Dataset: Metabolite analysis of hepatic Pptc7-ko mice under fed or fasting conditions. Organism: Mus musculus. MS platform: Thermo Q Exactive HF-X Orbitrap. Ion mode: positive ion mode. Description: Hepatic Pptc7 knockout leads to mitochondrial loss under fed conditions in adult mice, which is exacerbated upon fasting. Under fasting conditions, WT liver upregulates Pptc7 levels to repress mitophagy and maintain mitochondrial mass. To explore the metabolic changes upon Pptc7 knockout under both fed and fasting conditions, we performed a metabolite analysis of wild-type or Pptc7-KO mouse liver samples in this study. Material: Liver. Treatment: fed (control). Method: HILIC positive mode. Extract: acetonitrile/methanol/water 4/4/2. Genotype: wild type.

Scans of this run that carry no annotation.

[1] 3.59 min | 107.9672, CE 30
m/z = 81.0454, I = 100 / m/z = 93.0579, I = 38 / m/z = 80.0501, I = 22 / m/z = 50.9853, I = 12

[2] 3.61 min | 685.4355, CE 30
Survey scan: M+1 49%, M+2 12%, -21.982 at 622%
m/z = 685.4361, I = 100 / m/z = 670.4140, I = 1

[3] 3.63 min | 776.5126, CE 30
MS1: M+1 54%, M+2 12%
m/z = 114.0666, I = 100 / m/z = 86.0718, I = 2

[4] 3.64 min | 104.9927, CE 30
m/z = 69.2474, I = 100 / m/z = 75.3117, I = 99 / m/z = 82.8255, I = 96 / m/z = 59.1203, I = 93

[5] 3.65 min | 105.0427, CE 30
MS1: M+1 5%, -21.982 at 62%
m/z = 61.0847, I = 100 / m/z = 58.0658, I = 100 / m/z = 68.0128, I = 98

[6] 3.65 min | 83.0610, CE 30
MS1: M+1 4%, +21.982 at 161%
m/z = 83.0610, I = 100 / m/z = 56.0502, I = 3

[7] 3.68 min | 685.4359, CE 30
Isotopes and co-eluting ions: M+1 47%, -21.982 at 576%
m/z = 685.4359, I = 100 / m/z = 670.4108, I = 1

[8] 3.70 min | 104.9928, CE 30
m/z = 61.0849, I = 100 / m/z = 71.0657, I = 68 / m/z = 82.1069, I = 68

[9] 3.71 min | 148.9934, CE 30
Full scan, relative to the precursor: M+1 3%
m/z = 121.0285, I = 100 / m/z = 111.1153, I = 65 / m/z = 70.0967, I = 63 / m/z = 55.9614, I = 62

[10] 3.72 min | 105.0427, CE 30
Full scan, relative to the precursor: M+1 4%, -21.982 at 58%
m/z = 70.0151, I = 100 / m/z = 85.8796, I = 96

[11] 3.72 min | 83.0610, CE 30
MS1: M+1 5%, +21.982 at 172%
m/z = 83.0611, I = 100 / m/z = 56.0502, I = 3

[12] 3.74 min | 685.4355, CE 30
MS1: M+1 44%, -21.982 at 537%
m/z = 685.4361, I = 100 / m/z = 670.4097, I = 1

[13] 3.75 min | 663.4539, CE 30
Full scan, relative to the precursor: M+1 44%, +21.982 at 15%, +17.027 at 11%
m/z = 495.2661, I = 100 / m/z = 439.2035, I = 42 / m/z = 551.3288, I = 14 / m/z = 383.1407, I = 8 / m/z = 57.0706, I = 3

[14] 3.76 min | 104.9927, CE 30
m/z = 68.9300, I = 100 / m/z = 86.9078, I = 99

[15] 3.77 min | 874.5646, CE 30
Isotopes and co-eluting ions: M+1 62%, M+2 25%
m/z = 212.1184, I = 100 / m/z = 119.0606, I = 3 / m/z = 94.0657, I = 3 / m/z = 195.0918, I = 1

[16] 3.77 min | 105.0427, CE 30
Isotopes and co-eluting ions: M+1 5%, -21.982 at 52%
m/z = 61.0848, I = 100 / m/z = 78.9737, I = 71 / m/z = 58.9143, I = 64

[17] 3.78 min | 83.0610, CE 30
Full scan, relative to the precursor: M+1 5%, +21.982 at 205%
m/z = 83.0611, I = 100 / m/z = 56.0502, I = 4

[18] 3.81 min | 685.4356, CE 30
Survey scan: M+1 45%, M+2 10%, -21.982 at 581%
m/z = 685.4357, I = 100 / m/z = 670.4120, I = 1

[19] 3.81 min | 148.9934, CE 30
m/z = 121.1080, I = 100 / m/z = 97.1061, I = 99 / m/z = 109.1127, I = 89 / m/z = 121.0288, I = 86

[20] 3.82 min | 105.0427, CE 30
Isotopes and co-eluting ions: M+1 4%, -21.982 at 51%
m/z = 61.0849, I = 100 / m/z = 105.0449, I = 88 / m/z = 90.9789, I = 82

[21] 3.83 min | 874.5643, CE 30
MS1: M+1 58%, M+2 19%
m/z = 212.1183, I = 100 / m/z = 119.0606, I = 3 / m/z = 94.0656, I = 3 / m/z = 195.0918, I = 2

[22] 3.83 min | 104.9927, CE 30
m/z = 61.0848, I = 100 / m/z = 79.9043, I = 44 / m/z = 66.0555, I = 43

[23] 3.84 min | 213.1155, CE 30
m/z = 120.0640, I = 100 / m/z = 94.0657, I = 92 / m/z = 119.0607, I = 92 / m/z = 196.0953, I = 88 / m/z = 95.0690, I = 72

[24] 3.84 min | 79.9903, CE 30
m/z = 53.0393, I = 100 / m/z = 67.9750, I = 39

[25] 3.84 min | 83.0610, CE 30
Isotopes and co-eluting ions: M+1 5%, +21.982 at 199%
m/z = 83.0610, I = 100 / m/z = 56.0502, I = 4 / m/z = 55.0549, I = 1

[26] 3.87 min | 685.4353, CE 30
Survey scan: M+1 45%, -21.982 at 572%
m/z = 685.4358, I = 100 / m/z = 670.4125, I = 1

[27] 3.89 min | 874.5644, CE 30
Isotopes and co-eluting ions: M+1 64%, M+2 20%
m/z = 212.1184, I = 100 / m/z = 119.0606, I = 4 / m/z = 94.0657, I = 3 / m/z = 195.0918, I = 2

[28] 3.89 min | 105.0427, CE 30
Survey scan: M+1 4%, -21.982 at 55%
m/z = 91.1626, I = 100 / m/z = 66.0480, I = 90

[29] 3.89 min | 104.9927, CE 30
m/z = 61.0848, I = 100 / m/z = 103.0549, I = 40 / m/z = 55.9341, I = 37 / m/z = 53.0775, I = 33

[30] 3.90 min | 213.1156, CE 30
m/z = 120.0640, I = 100 / m/z = 94.0657, I = 88 / m/z = 119.0607, I = 88 / m/z = 196.0953, I = 86 / m/z = 95.0690, I = 70
